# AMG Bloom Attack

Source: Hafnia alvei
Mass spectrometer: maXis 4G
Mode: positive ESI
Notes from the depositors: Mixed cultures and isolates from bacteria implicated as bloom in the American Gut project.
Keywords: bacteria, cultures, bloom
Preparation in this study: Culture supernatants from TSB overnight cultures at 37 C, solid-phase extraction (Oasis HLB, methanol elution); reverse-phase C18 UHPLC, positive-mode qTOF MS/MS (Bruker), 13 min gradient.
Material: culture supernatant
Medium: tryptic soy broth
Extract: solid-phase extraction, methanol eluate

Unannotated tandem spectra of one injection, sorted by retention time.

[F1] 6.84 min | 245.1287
|mass/charge|Intensity|
|---|---|
|103.0583|12|
|121.0811|12|
|154.0743|14|
|163.1474|13|
|181.0910|15|
|203.1345|18|
|212.1460|20|
|226.1981|13|
|228.2069|21|
|245.1301|100|

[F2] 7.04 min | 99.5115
|mass/charge|Intensity|
|---|---|
|78.9977|10|
|88.0045|21|
|89.0004|23|
|97.0092|100|
|97.1309|6|

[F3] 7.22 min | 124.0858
|mass/charge|Intensity|
|---|---|
|107.0643|10|
|124.0854|100|

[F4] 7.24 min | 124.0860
|mass/charge|Intensity|
|---|---|
|83.0574|8|
|97.0748|13|
|101.9545|8|
|105.0292|7|
|112.0431|14|
|115.9612|5|
|124.0847|100|

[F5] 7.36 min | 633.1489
|mass/charge|Intensity|
|---|---|
|225.0560|13|
|226.0418|9|
|300.0544|7|
|355.0673|8|
|357.0695|8|
|361.0269|8|
|371.1028|8|
|372.1066|8|
|373.1053|15|
|633.1474|100|

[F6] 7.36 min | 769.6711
|mass/charge|Intensity|
|---|---|
|178.9988|19|
|180.9767|18|
|194.9951|37|
|197.0105|21|
|198.9890|22|
|213.0066|23|
|214.9858|25|
|229.0034|34|
|247.0127|17|
|769.6733|100|

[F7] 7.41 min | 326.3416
|mass/charge|Intensity|
|---|---|
|102.0926|4|
|109.0963|4|
|111.1113|4|
|142.1258|4|
|233.8898|6|
|256.2626|7|
|285.2774|11|
|286.2762|5|
|303.2887|5|
|326.3436|100|

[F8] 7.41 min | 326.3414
|mass/charge|Intensity|
|---|---|
|89.0536|2|
|102.0898|9|
|111.0771|2|
|215.8891|4|
|256.2595|3|
|285.2336|3|
|285.2789|17|
|286.2844|7|
|303.3009|3|
|326.3422|100|

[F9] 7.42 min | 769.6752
|mass/charge|Intensity|
|---|---|
|178.9986|18|
|194.9954|29|
|196.9773|20|
|197.0110|36|
|198.9884|24|
|210.9872|22|
|213.0066|50|
|214.9871|31|
|229.0022|34|
|769.6737|100|

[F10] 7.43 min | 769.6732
|mass/charge|Intensity|
|---|---|
|179.0000|11|
|180.9785|10|
|194.9955|12|
|196.9757|9|
|197.0116|30|
|210.9917|9|
|213.0072|22|
|214.9912|10|
|228.9992|13|
|769.6745|100|

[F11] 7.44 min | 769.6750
|mass/charge|Intensity|
|---|---|
|179.0025|14|
|180.9803|8|
|194.9952|14|
|197.0114|15|
|198.9931|5|
|213.0073|19|
|214.9894|11|
|228.9999|24|
|230.9997|5|
|769.6749|100|

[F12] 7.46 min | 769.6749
|mass/charge|Intensity|
|---|---|
|179.0015|23|
|180.9793|22|
|194.9956|31|
|197.0121|42|
|198.9908|23|
|199.0109|16|
|213.0058|52|
|214.9852|26|
|229.0041|35|
|769.6754|100|

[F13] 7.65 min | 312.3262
|mass/charge|Intensity|
|---|---|
|108.0414|12|
|184.0631|9|
|214.9969|10|
|218.8697|7|
|219.9568|9|
|224.0737|7|
|273.9769|7|
|293.2283|9|
|310.3106|19|
|312.3233|100|

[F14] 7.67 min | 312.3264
|mass/charge|Intensity|
|---|---|
|129.1041|3|
|136.1133|4|
|157.0814|6|
|181.0818|7|
|188.0650|5|
|188.0771|6|
|253.8746|9|
|267.0869|3|
|310.3205|6|
|312.3246|100|

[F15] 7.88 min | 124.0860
|mass/charge|Intensity|
|---|---|
|115.9627|5|
|124.0867|100|

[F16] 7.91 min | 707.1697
|mass/charge|Intensity|
|---|---|
|167.0551|8|
|225.0449|7|
|283.0216|7|
|355.0633|8|
|356.0765|7|
|357.0639|12|
|371.1008|16|
|372.0989|8|
|373.0983|21|
|707.1696|100|

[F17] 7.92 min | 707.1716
|mass/charge|Intensity|
|---|---|
|167.0518|9|
|223.0462|8|
|227.0548|7|
|266.9952|9|
|298.0801|8|
|361.0271|11|
|373.1024|18|
|431.0949|8|
|432.0953|10|
|707.1728|100|

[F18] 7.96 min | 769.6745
|mass/charge|Intensity|
|---|---|
|179.0006|12|
|180.9799|12|
|194.9959|16|
|197.0130|24|
|210.9911|10|
|213.0065|20|
|214.9870|10|
|229.0027|20|
|247.0127|9|
|769.6760|100|

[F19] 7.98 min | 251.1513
|mass/charge|Intensity|
|---|---|
|82.0537|8|
|98.0619|7|
|110.0711|29|
|166.0697|8|
|178.1349|9|
|179.1409|7|
|206.0865|9|
|206.1260|7|
|223.1505|10|
|251.1540|100|

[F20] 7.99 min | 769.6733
|mass/charge|Intensity|
|---|---|
|179.0004|29|
|180.9785|26|
|194.9960|41|
|197.0106|50|
|198.9901|31|
|210.9885|20|
|213.0062|54|
|214.9880|33|
|229.0031|38|
|769.6774|100|

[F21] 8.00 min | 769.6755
|mass/charge|Intensity|
|---|---|
|179.0000|19|
|180.9791|18|
|194.9956|33|
|197.0120|38|
|198.9922|18|
|213.0058|38|
|214.9867|19|
|229.0001|29|
|247.0125|13|
|769.6747|100|

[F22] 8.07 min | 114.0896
|mass/charge|Intensity|
|---|---|
|74.9340|10|
|96.0791|8|
|102.0041|8|
|108.0042|7|
|109.0092|8|
|114.0903|100|

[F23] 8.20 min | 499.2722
|mass/charge|Intensity|
|---|---|
|121.0156|7|
|161.0694|6|
|162.9170|7|
|173.0924|8|
|223.1535|6|
|230.0912|7|
|320.8022|8|
|439.9425|6|
|496.3186|6|
|499.2762|100|

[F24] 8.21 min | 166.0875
|mass/charge|Intensity|
|---|---|
|103.0538|9|
|108.0040|13|
|120.0788|100|
|124.0852|44|
|126.1162|9|
|137.1071|17|
|139.1187|9|
|140.1288|11|
|143.0131|12|
|166.0891|56|

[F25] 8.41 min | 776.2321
|mass/charge|Intensity|
|---|---|
|225.0427|51|
|285.0080|65|
|299.0636|71|
|355.0677|42|
|359.0307|50|
|371.1015|100|
|372.1023|63|
|445.1205|66|
|772.6763|76|
|773.6763|69|

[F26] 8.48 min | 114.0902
|mass/charge|Intensity|
|---|---|
|74.9322|5|
|96.0811|6|
|108.0112|5|
|114.0891|100|

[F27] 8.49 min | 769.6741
|mass/charge|Intensity|
|---|---|
|179.0006|9|
|180.9800|7|
|194.9957|15|
|197.0107|19|
|198.9910|11|
|210.9902|8|
|213.0058|20|
|214.9856|11|
|229.0008|18|
|769.6728|100|

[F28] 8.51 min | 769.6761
|mass/charge|Intensity|
|---|---|
|178.9999|10|
|180.9796|10|
|194.9960|16|
|197.0108|22|
|198.9915|12|
|210.9909|9|
|213.0059|20|
|214.9847|10|
|229.0015|20|
|769.6739|100|

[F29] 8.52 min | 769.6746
|mass/charge|Intensity|
|---|---|
|179.0016|10|
|180.9808|7|
|194.9964|18|
|197.0106|18|
|198.9916|10|
|210.9901|7|
|213.0073|17|
|214.9855|10|
|229.0020|17|
|769.6749|100|

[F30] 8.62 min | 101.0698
|mass/charge|Intensity|
|---|---|
|88.9990|12|
|98.0021|12|
|101.0698|100|

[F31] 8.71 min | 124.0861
|mass/charge|Intensity|
|---|---|
|123.0918|13|
|123.9664|4|
|124.0435|2|
|124.0865|100|

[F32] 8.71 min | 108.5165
|mass/charge|Intensity|
|---|---|
|88.0051|82|
|106.0202|100|

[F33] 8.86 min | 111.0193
|mass/charge|Intensity|
|---|---|
|79.0012|13|
|88.0030|28|
|89.0023|17|
|97.0080|77|
|98.0065|17|
|98.0662|8|
|100.0111|14|
|106.0133|100|
|107.0087|14|
|109.0204|18|

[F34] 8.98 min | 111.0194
|mass/charge|Intensity|
|---|---|
|88.0023|100|
|89.0005|31|
|97.0088|94|
|97.0800|7|
|98.0050|50|
|105.9898|20|
|106.0128|94|
|108.1059|14|
|109.0159|21|

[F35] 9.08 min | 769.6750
|mass/charge|Intensity|
|---|---|
|179.0008|10|
|180.9798|9|
|194.9953|14|
|197.0109|18|
|198.9906|9|
|210.9908|8|
|213.0061|17|
|214.9866|10|
|229.0010|16|
|769.6744|100|

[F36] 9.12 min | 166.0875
|mass/charge|Intensity|
|---|---|
|95.0566|4|
|103.0556|4|
|120.0796|100|
|121.0838|16|
|124.0859|39|
|125.0709|6|
|125.0890|5|
|131.0467|4|

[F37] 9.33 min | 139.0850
|mass/charge|Intensity|
|---|---|
|79.0145|5|
|97.0140|10|
|98.0575|6|
|108.0616|6|
|110.0792|13|
|121.0758|11|
|139.0878|100|

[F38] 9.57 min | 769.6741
|mass/charge|Intensity|
|---|---|
|179.0004|10|
|194.9945|16|
|197.0108|18|
|198.9916|10|
|210.9905|8|
|213.0058|19|
|214.9872|8|
|229.0007|16|
|247.0108|5|
|769.6740|100|

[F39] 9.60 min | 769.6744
|mass/charge|Intensity|
|---|---|
|179.0016|8|
|180.9787|6|
|194.9946|14|
|197.0115|17|
|198.9902|11|
|210.9878|6|
|213.0071|16|
|214.9859|8|
|228.9994|15|
|769.6740|100|

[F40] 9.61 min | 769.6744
|mass/charge|Intensity|
|---|---|
|179.0001|9|
|180.9798|6|
|194.9950|14|
|197.0111|19|
|198.9908|12|
|210.9910|9|
|213.0060|18|
|214.9856|12|
|229.0002|19|
|769.6729|100|

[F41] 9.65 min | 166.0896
|mass/charge|Intensity|
|---|---|
|120.0797|100|
|121.0863|15|
|124.0840|30|
|125.0585|16|
|125.0866|12|
|140.0600|8|
|147.0943|10|
|147.9337|8|
|149.0495|7|
|150.1028|7|

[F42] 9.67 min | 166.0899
|mass/charge|Intensity|
|---|---|
|95.0594|33|
|96.0819|6|
|103.0534|11|
|106.0658|8|
|120.0800|100|
|123.0696|5|
|124.0846|37|
|125.0852|7|
|139.0985|8|
|149.0601|9|

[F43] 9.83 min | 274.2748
|mass/charge|Intensity|
|---|---|
|86.0655|7|
|88.0733|26|
|106.0853|11|
|134.0642|7|
|227.0898|8|
|256.2561|7|
|259.1505|8|
|272.1514|7|
|272.1762|10|
|274.2764|100|

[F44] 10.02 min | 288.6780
|mass/charge|Intensity|
|---|---|
|83.0574|15|
|86.0938|27|
|110.0683|50|
|116.0692|100|
|142.0984|5|
|165.1142|9|
|178.1340|16|
|223.1578|20|
|251.1495|42|
|252.1439|6|

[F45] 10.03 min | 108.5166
|mass/charge|Intensity|
|---|---|
|87.0034|14|
|88.0045|27|
|88.0999|9|
|89.0013|21|
|95.0088|10|
|97.0083|84|
|97.1173|8|
|100.0094|13|
|106.0145|100|
|107.0120|22|

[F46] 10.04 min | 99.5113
|mass/charge|Intensity|
|---|---|
|88.0027|39|
|89.0013|9|
|97.0087|100|
|98.0064|24|

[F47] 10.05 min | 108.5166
|mass/charge|Intensity|
|---|---|
|77.9990|21|
|87.0032|100|
|88.0046|17|
|95.0111|10|
|95.0298|11|
|96.0077|33|
|97.0084|46|
|98.0125|28|
|105.0094|8|
|106.0137|52|

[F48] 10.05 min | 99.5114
|mass/charge|Intensity|
|---|---|
|78.9949|6|
|87.0021|7|
|88.0029|54|
|89.0017|5|
|96.0102|7|
|97.0085|100|
|98.0061|24|

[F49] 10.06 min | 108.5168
|mass/charge|Intensity|
|---|---|
|77.9984|7|
|86.0051|9|
|87.0032|99|
|95.0105|4|
|96.0085|100|
|97.0079|9|
|98.0140|7|
|105.0137|12|
|106.0104|4|

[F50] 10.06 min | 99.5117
|mass/charge|Intensity|
|---|---|
|78.9983|6|
|87.0029|35|
|88.0036|43|
|89.0012|7|
|90.9467|8|
|96.0074|53|
|97.0085|100|
|98.0063|35|

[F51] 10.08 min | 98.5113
|mass/charge|Intensity|
|---|---|
|77.9971|6|
|86.0062|4|
|87.0030|100|
|88.0041|10|
|90.9453|4|
|96.0085|91|
|97.0080|21|

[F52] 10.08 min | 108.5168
|mass/charge|Intensity|
|---|---|
|77.9987|6|
|86.0048|8|
|87.0031|100|
|95.0114|8|
|96.0083|69|
|105.0142|10|

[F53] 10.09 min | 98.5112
|mass/charge|Intensity|
|---|---|
|77.9972|8|
|87.0034|100|
|88.0029|6|
|96.0086|94|
|97.0094|9|

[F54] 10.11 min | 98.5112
|mass/charge|Intensity|
|---|---|
|77.9974|9|
|87.0033|100|
|88.0037|5|
|90.9469|6|
|96.0084|86|
|97.0091|9|

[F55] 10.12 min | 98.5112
|mass/charge|Intensity|
|---|---|
|77.9982|8|
|87.0035|100|
|90.9460|4|
|96.0082|93|
|97.0091|4|

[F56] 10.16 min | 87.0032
|mass/charge|Intensity|
|---|---|
|84.0182|45|
|87.0019|100|

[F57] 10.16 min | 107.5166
|mass/charge|Intensity|
|---|---|
|85.9823|6|
|86.0063|100|
|87.0023|8|
|88.9291|6|
|88.9491|6|
|90.9419|5|
|93.0182|25|
|95.0105|67|
|96.0077|29|
|98.0113|9|

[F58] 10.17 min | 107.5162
|mass/charge|Intensity|
|---|---|
|77.0023|15|
|86.0051|100|
|86.0397|14|
|87.0020|42|
|88.9316|9|
|90.9017|9|
|93.0197|25|
|95.0121|52|
|96.0085|8|
|97.9468|8|

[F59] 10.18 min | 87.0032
|mass/charge|Intensity|
|---|---|
|84.0158|25|
|87.0015|100|

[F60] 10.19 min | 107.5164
|mass/charge|Intensity|
|---|---|
|77.0000|11|
|84.9234|8|
|86.0047|81|
|87.0031|39|
|88.9328|13|
|90.9494|11|
|93.0168|16|
|95.0099|100|
|96.0083|27|
|104.0166|18|
